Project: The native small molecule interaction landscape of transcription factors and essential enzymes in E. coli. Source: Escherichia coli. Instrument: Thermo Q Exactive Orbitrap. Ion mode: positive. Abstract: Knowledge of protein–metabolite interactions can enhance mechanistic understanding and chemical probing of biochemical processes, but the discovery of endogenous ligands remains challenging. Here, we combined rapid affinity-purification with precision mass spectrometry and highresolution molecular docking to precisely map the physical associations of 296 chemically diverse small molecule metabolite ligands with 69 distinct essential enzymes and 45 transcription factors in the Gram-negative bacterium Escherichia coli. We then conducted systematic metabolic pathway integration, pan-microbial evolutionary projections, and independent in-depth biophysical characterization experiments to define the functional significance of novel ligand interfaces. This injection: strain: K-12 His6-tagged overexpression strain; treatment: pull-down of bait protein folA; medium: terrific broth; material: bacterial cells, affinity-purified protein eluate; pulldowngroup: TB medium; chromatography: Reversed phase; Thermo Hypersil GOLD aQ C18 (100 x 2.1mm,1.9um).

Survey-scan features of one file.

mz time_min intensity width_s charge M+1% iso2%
628.804 1.00 8.3e5 5 - - -
500.858 1.00 7.9e5 5 - - -
522.840 1.00 7.6e5 6 - - -
690.802 1.00 7.1e5 6 - - -
375.162 1.00 7.1e5 9 - - -
440.829 1.00 7.1e5 6 - - -
650.785 1.00 6.8e5 5 - - -
588.785 1.00 6.5e5 8 - - -
159.062 1.00 5.4e5 8 - - -
858.768 1.00 5.1e5 7 - - -
160.979 1.00 5.0e5 5 - - -
372.860 1.00 4.8e5 5 - - -
774.785 1.00 4.8e5 7 - - -
354.048 1.00 4.7e5 8 - - -
672.767 1.00 4.7e5 5 - - -
205.103 1.00 4.3e5 11 - - -
712.785 1.00 4.0e5 6 - - -
964.731 1.00 3.8e5 6 - - -
120.987 1.00 3.5e5 5 - - -
515.955 1.00 3.5e5 7 - - -
204.922 1.00 3.5e5 8 - - -
314.055 1.00 3.1e5 8 - - -
449.198 1.00 2.7e5 7 - - -
225.070 1.00 2.6e5 7 - - -
332.915 1.02 4.8e6 6 - - -
286.060 1.02 3.3e6 43 - - -
173.078 1.02 2.9e6 8 - - -
266.943 1.02 2.8e6 7 - - -
171.062 1.02 1.9e6 9 - - -
416.897 1.02 1.8e6 7 - - -
247.114 1.02 1.7e6 8 - - -
129.052 1.02 1.6e6 8 - - -
310.933 1.02 1.4e6 7 - - -
544.796 1.02 1.2e6 5 - - -
500.879 1.02 1.1e6 7 - - -
291.140 1.02 1.0e6 9 - - -
259.115 1.02 9.6e5 8 - - -
478.897 1.02 8.0e5 6 - - -
394.915 1.02 7.7e5 6 - - -
400.902 1.02 7.5e5 8 - - -
540.897 1.02 6.9e5 6 - - -
311.067 1.02 6.6e5 9 - - -
584.837 1.02 6.5e5 8 - - -
430.913 1.02 6.0e5 5 - - -
195.060 1.02 5.8e5 8 - - -
289.125 1.02 5.6e5 8 - - -
506.801 1.02 5.5e5 6 - - -
151.034 1.02 5.4e5 11 - - -
248.930 1.02 5.2e5 12 - - -
562.879 1.02 4.9e5 6 - - -
333.151 1.02 4.9e5 8 - - -
646.861 1.02 4.9e5 7 - - -
650.759 1.02 4.8e5 5 - - -
716.732 1.02 4.8e5 5 - - -
335.167 1.02 4.6e5 8 - - -
377.177 1.02 3.8e5 11 - - -
1194.698 1.02 3.8e5 7 - - -
880.749 1.02 3.7e5 6 - - -
1110.715 1.02 3.5e5 6 - - -
276.925 1.02 3.4e5 6 - - -
420.019 1.02 3.2e5 14 - - -
1026.733 1.02 3.2e5 5 - - -
942.751 1.02 2.9e5 11 - - -
460.012 1.02 2.7e5 10 - - -
294.938 1.02 2.5e5 5 - - -
212.972 1.02 2.5e5 7 - - -
140.104 1.04 1.7e7 14 1 7 -
208.938 1.04 1.0e7 15 - - -
302.904 1.04 5.4e6 12 - - -
157.083 1.04 4.2e6 8 1 7 -
372.907 1.04 2.9e6 7 - - -
438.879 1.04 2.5e6 7 - - -
217.104 1.04 2.4e6 8 - - -
236.933 1.04 2.2e6 13 - - -
448.861 1.04 2.2e6 10 - - -
339.908 1.04 2.1e6 9 - - -
261.130 1.04 1.6e6 8 - - -
356.912 1.04 1.3e6 9 - - -
544.843 1.04 1.3e6 7 - - -
301.125 1.04 1.3e6 8 - - -
422.884 1.04 1.2e6 9 - - -
250.948 1.04 1.2e6 9 - - -
478.872 1.04 1.1e6 7 - - -
179.065 1.04 1.1e6 9 - - -
386.886 1.04 9.9e5 13 - - -
299.916 1.04 9.8e5 9 - - -
620.796 1.04 8.8e5 9 - - -
522.861 1.04 7.5e5 7 - - -
193.952 1.04 7.5e5 13 - - -
584.861 1.04 7.4e5 7 - - -
506.866 1.04 7.1e5 5 - - -
326.053 1.04 6.6e5 33 - - -
492.850 1.04 6.4e5 10 - - -
215.089 1.04 6.3e5 9 - - -
120.129 1.04 6.3e5 39 - - -
730.844 1.04 6.1e5 6 - - -
511.844 1.04 6.0e5 10 - - -
233.944 1.04 5.5e5 6 - - -
606.844 1.04 5.4e5 6 - - -
532.869 1.04 5.2e5 12 - - -
650.808 1.04 5.1e5 6 - - -
528.848 1.04 5.1e5 9 - - -
379.901 1.04 4.7e5 7 - - -
196.940 1.04 4.6e5 10 - - -
568.841 1.04 4.5e5 10 - - -
668.845 1.04 4.4e5 5 - - -
347.167 1.04 4.3e5 7 - - -
382.889 1.04 4.2e5 8 - - -
551.836 1.04 4.0e5 8 - - -
682.797 1.04 3.9e5 8 - - -
370.892 1.04 3.4e5 9 - - -
690.828 1.04 3.4e5 6 - - -
393.208 1.04 3.4e5 5 - - -
525.984 1.04 3.3e5 10 - - -
304.919 1.04 3.3e5 7 - - -
128.992 1.04 2.8e5 12 - - -
235.334 1.04 2.8e5 20 - - -
784.815 1.04 2.8e5 10 - - -
384.907 1.04 2.7e5 7 - - -
806.797 1.04 2.6e5 9 - - -
408.868 1.06 3.6e6 12 - - -
342.897 1.06 3.3e6 12 - - -
316.920 1.06 1.8e6 11 - - -
405.880 1.06 1.2e6 8 - - -
305.156 1.06 1.1e6 8 - - -
127.073 1.06 1.0e6 11 - - -
303.140 1.06 8.8e5 8 - - -
576.833 1.06 6.2e5 10 - - -
448.886 1.06 5.2e5 9 - - -
181.023 1.06 5.2e5 6 - - -
171.099 1.06 5.0e5 7 - - -
660.815 1.06 4.9e5 8 - - -
638.833 1.06 4.7e5 10 - - -
554.851 1.06 4.5e5 9 - - -
227.088 1.06 4.5e5 9 - - -
349.182 1.06 4.2e5 7 - - -
149.054 1.06 3.9e5 10 - - -
868.797 1.06 3.6e5 8 - - -
634.812 1.06 3.2e5 6 - - -
297.921 1.06 3.0e5 15 - - -
744.797 1.06 3.0e5 10 - - -
855.924 1.06 2.9e5 9 - - -
1312.591 1.06 2.8e5 7 - - -
709.943 1.06 2.7e5 12 - - -
410.884 1.06 2.7e5 12 - - -
236.241 1.08 3.9e7 21 1 5 -
314.902 1.08 7.0e6 16 - - -
720.773 1.08 3.2e6 10 1 11 -
764.736 1.08 3.0e6 10 - - -
354.894 1.08 2.9e6 15 - - -
954.683 1.08 2.7e6 9 1 14 6
392.024 1.08 1.3e6 33 - - -
950.738 1.08 1.2e6 12 - - -
1012.738 1.08 1.1e6 9 - - -
554.825 1.08 1.0e6 10 - - -
1016.656 1.08 1.0e6 8 - - -
398.884 1.08 9.8e5 9 - - -
445.872 1.08 9.3e5 10 - - -
1030.775 1.08 9.3e5 10 - - -
1056.702 1.08 9.0e5 9 - - -
541.978 1.08 8.4e5 23 - - -
526.830 1.08 8.2e5 13 - - -
462.876 1.08 8.2e5 9 - - -
603.952 1.08 7.7e5 20 - - -
470.868 1.08 6.5e5 9 - - -
1144.629 1.08 6.5e5 8 - - -
1118.703 1.08 6.2e5 8 - - -
1246.648 1.08 5.0e5 8 - - -
1188.591 1.08 4.8e5 9 - - -
972.719 1.08 4.7e5 9 - - -
1308.646 1.08 4.7e5 7 - - -
848.718 1.08 4.4e5 9 - - -
704.778 1.08 3.7e5 7 - - -
1206.627 1.08 3.1e5 9 - - -
229.104 1.08 3.1e5 7 - - -
1494.644 1.08 3.1e5 7 - - -
844.721 1.08 2.9e5 7 - - -
181.130 1.08 2.8e5 12 - - -
255.018 1.08 2.6e5 10 - - -
392.951 1.08 2.5e5 6 - - -
128.953 1.10 2.2e8 22 1 1 1
274.909 1.10 9.8e7 16 1 2 2
234.917 1.10 9.5e7 17 1 2 1
340.881 1.10 5.3e7 14 1 4 2
380.873 1.10 3.5e7 13 1 4 2
446.845 1.10 2.6e7 13 1 5 1
318.899 1.10 1.9e7 16 1 4 2
486.838 1.10 1.6e7 12 1 5 3
424.863 1.10 1.5e7 13 1 5 2
552.809 1.10 1.4e7 12 1 6 -
486.864 1.10 8.6e6 13 1 7 4
570.846 1.10 7.6e6 12 1 8 4
508.846 1.10 7.3e6 12 1 6 -
530.827 1.10 6.8e6 12 1 5 -
464.882 1.10 6.4e6 15 1 7 5
636.791 1.10 6.2e6 10 1 6 4
658.773 1.10 6.0e6 12 1 8 5
592.827 1.10 6.0e6 12 1 8 -
592.801 1.10 5.8e6 12 1 8 -
654.828 1.10 5.7e6 13 1 10 4
252.927 1.10 5.7e6 16 - - -
632.846 1.10 5.6e6 12 1 8 5
548.864 1.10 5.6e6 14 1 7 4
526.882 1.10 5.3e6 16 1 9 4
614.809 1.10 5.2e6 12 1 9 -
676.810 1.10 5.1e6 12 1 10 5
698.791 1.10 5.0e6 12 1 8 6
716.828 1.10 4.2e6 12 1 10 6
420.866 1.10 3.7e6 13 - - -
782.774 1.10 3.2e6 10 1 7 -
358.892 1.10 3.1e6 13 - - -
800.810 1.10 3.0e6 12 1 10 10
804.757 1.10 2.9e6 10 1 11 5
906.774 1.10 2.8e6 9 1 12 6
884.792 1.10 2.6e6 12 1 19 -
1052.757 1.10 2.6e6 9 1 16 -
738.810 1.10 2.5e6 12 1 10 -
822.792 1.10 2.5e6 9 1 11 -
1136.739 1.10 2.5e6 10 1 14 9
968.774 1.10 2.3e6 12 1 16 -
826.737 1.10 2.1e6 9 - - -
990.756 1.10 2.0e6 10 1 12 -
1158.721 1.10 1.9e6 9 1 16 -
928.756 1.10 1.9e6 8 - - -
698.764 1.10 1.9e6 12 - - -
760.792 1.10 1.8e6 12 1 10 -
742.755 1.10 1.8e6 9 - - -
1220.721 1.10 1.8e6 9 1 22 -
932.701 1.10 1.7e6 8 - - -
1074.738 1.10 1.7e6 10 1 11 -
212.935 1.10 1.7e6 19 - - -
976.663 1.10 1.7e6 8 1 10 -
514.832 1.10 1.4e6 12 - - -
1096.719 1.10 1.4e6 8 - - -
1242.703 1.10 1.3e6 9 1 28 -
866.724 1.10 1.2e6 8 - - -
1180.703 1.10 1.1e6 9 - - -
910.721 1.10 1.1e6 9 - - -
1326.685 1.10 1.1e6 10 - - -
870.699 1.10 9.8e5 10 - - -
844.773 1.10 9.6e5 10 - - -
1082.627 1.10 9.4e5 8 - - -
1264.684 1.10 8.9e5 9 - - -
1034.720 1.10 8.9e5 9 1 26 -
1348.666 1.10 8.4e5 7 - - -
1100.666 1.10 8.1e5 10 - - -
1304.703 1.10 8.0e5 9 1 37 -
1286.667 1.10 7.9e5 8 1 27 -
1140.684 1.10 7.4e5 8 - - -
1122.619 1.10 7.4e5 7 - - -
1202.684 1.10 6.6e5 7 - - -
1228.587 1.10 6.6e5 7 - - -
1410.665 1.10 6.4e5 8 - - -
1224.665 1.10 6.0e5 9 - - -
457.996 1.10 5.6e5 27 - - -
669.924 1.10 5.5e5 21 - - -
1432.644 1.10 5.4e5 9 - - -
1114.756 1.10 5.3e5 13 - - -
1078.683 1.10 5.1e5 7 - - -
1370.650 1.10 5.1e5 5 - - -
616.851 1.10 4.8e5 10 - - -
1294.558 1.10 4.4e5 5 - - -
1060.647 1.10 4.4e5 7 - - -
1184.646 1.10 4.2e5 8 - - -
722.815 1.10 4.2e5 10 - - -
643.997 1.10 3.6e5 22 - - -
1038.665 1.10 3.5e5 8 - - -
888.709 1.10 3.5e5 8 - - -
1250.593 1.10 3.4e5 9 - - -
1162.665 1.10 3.4e5 9 - - -
687.960 1.10 3.4e5 20 - - -
700.832 1.10 3.4e5 9 - - -
1392.627 1.10 3.1e5 6 - - -
1454.626 1.10 2.9e5 8 - - -
1330.627 1.10 2.9e5 8 - - -
1400.518 1.10 2.9e5 9 - - -
603.978 1.10 2.9e5 22 - - -
889.744 1.10 2.9e5 9 - - -
793.924 1.10 2.5e5 12 - - -
168.945 1.12 3.8e7 22 1 1 1
402.881 1.12 1.4e7 15 1 6 3
296.917 1.12 7.9e6 19 - - -
380.899 1.12 5.7e6 16 1 5 3
186.109 1.12 3.7e6 29 1 11 -
694.846 1.12 2.2e6 12 1 12 -
610.864 1.12 2.1e6 13 - - -
778.828 1.12 1.5e6 10 - - -
358.917 1.12 1.4e6 19 - - -
442.900 1.12 9.0e5 17 - - -
946.793 1.12 6.9e5 7 - - -
414.032 1.12 6.0e5 33 - - -
862.810 1.12 5.6e5 13 - - -
498.014 1.12 5.4e5 31 - - -
1388.685 1.12 4.3e5 9 - - -
625.960 1.12 3.8e5 19 - - -
581.997 1.12 3.7e5 23 - - -
665.979 1.12 3.7e5 22 - - -
726.759 1.12 2.7e5 7 - - -
771.942 1.12 2.5e5 21 - - -
235.139 1.12 2.5e5 14 - - -
136.112 1.14 1.9e6 16 1 13 -
150.127 1.14 1.5e6 15 1 15 -
888.742 1.14 2.9e5 5 - - -
647.942 1.14 2.5e5 17 - - -
436.014 1.16 1.3e6 33 1 12 -
116.143 1.16 1.3e6 14 1 10 -
563.960 1.16 1.1e6 23 1 12 -
749.961 1.16 2.9e5 20 - - -
815.907 1.16 2.8e5 12 - - -
352.032 1.18 1.2e6 36 - - -
497.989 1.18 1.2e6 25 - - -
370.042 1.18 9.0e5 34 - - -
476.007 1.18 7.5e5 23 - - -
183.185 1.18 3.8e5 24 - - -
833.942 1.18 3.3e5 18 - - -
519.997 1.20 4.7e5 20 - - -
287.064 1.21 3.5e5 36 - - -
136.112 1.23 1.2e6 20 - - -
432.017 1.25 9.8e5 32 - - -
184.888 1.35 3.5e5 43 - - -
224.881 1.35 2.8e5 40 - - -
290.852 1.35 2.6e5 20 - - -
246.068 1.47 1.6e6 44 - - -
118.089 1.47 2.7e5 24 - - -
180.096 1.49 2.9e6 52 - - -
257.219 1.51 7.1e5 17 1 14 -
301.224 1.53 4.2e5 133 - - -
203.247 1.86 3.5e5 141 - - -
144.927 1.93 2.6e6 29 1 2 10
250.891 1.93 7.8e5 24 - - -
290.883 1.95 6.0e5 25 - - -
184.919 1.97 5.1e5 23 - - -
160.901 2.01 2.6e5 23 - - -
302.100 2.59 3.1e5 76 1 16 -
218.082 2.59 2.5e5 76 - - -
321.167 2.65 3.0e5 65 - - -
266.251 2.95 2.2e7 410 - - -
136.112 3.29 4.8e5 40 - - -
199.216 3.55 3.4e5 40 - - -
150.127 3.55 2.5e5 87 1 19 -
218.082 3.70 5.2e5 5 - - -
302.100 3.70 4.8e5 5 - - -
157.988 3.70 3.7e5 5 - - -
321.168 3.70 3.6e5 5 - - -
362.194 3.70 3.2e5 5 - - -
156.990 3.70 3.1e5 5 - - -
265.248 3.74 1.5e8 410 - - -
203.247 3.78 3.7e5 11 1 19 -
218.082 3.91 7.3e5 5 - - -
302.100 3.91 6.3e5 5 - - -
157.988 3.91 5.6e5 5 - - -
156.990 3.91 5.0e5 5 - - -
362.194 3.91 3.7e5 5 - - -
177.055 3.91 3.3e5 5 - - -
321.167 3.91 3.3e5 6 - - -
131.154 4.66 2.6e5 278 - - -
403.176 4.74 2.8e5 76 - - -
128.953 4.99 8.6e5 23 - - -
363.183 5.04 2.6e5 78 - - -
297.212 5.16 6.1e5 80 - - -
118.088 5.25 2.5e5 10 - - -
116.143 5.61 6.3e6 9 1 8 -
178.158 5.71 3.0e5 29 1 14 -
141.107 5.73 2.5e5 42 - - -
180.096 5.80 5.1e5 37 - - -
403.176 5.80 2.5e5 37 - - -
363.183 5.82 2.8e5 35 - - -
267.254 5.84 1.7e6 403 - - -
124.109 5.84 3.3e5 30 - - -
118.089 5.84 2.7e5 23 - - -
128.953 5.88 8.4e5 37 - - -
118.156 5.90 2.8e5 14 - - -
236.235 6.09 1.3e6 117 - - -
118.157 6.09 3.4e5 14 - - -
118.088 6.40 3.8e5 24 - - -
425.376 6.61 6.9e5 6 - - -
365.147 6.61 3.0e5 78 - - -
361.149 6.61 2.7e5 78 - - -
118.157 6.63 4.2e5 5 - - -
458.338 6.65 5.5e5 7 1 25 -
474.333 6.65 2.5e5 5 - - -
490.328 6.67 6.0e5 9 1 31 -
366.149 6.67 2.6e5 66 - - -
118.156 6.71 4.0e5 9 - - -
425.376 6.76 2.6e6 6 1 23 -
441.371 6.76 4.8e5 9 - - -
118.088 6.78 4.3e5 17 - - -
534.354 6.84 3.0e6 7 1 30 5
550.349 6.84 6.8e5 7 1 29 -
667.464 6.84 2.8e5 5 - - -
364.148 6.86 3.3e5 70 - - -
367.148 6.90 4.3e5 81 - - -
235.331 6.90 2.8e5 44 - - -
578.380 6.92 9.8e6 6 1 31 7
594.375 6.92 2.6e6 6 1 27 7
116.143 6.92 2.6e6 53 1 9 4
321.183 6.92 1.9e6 154 - - -
711.490 6.92 8.1e5 6 1 45 -
616.356 6.92 4.7e5 6 - - -
622.406 6.96 9.8e6 6 1 34 7
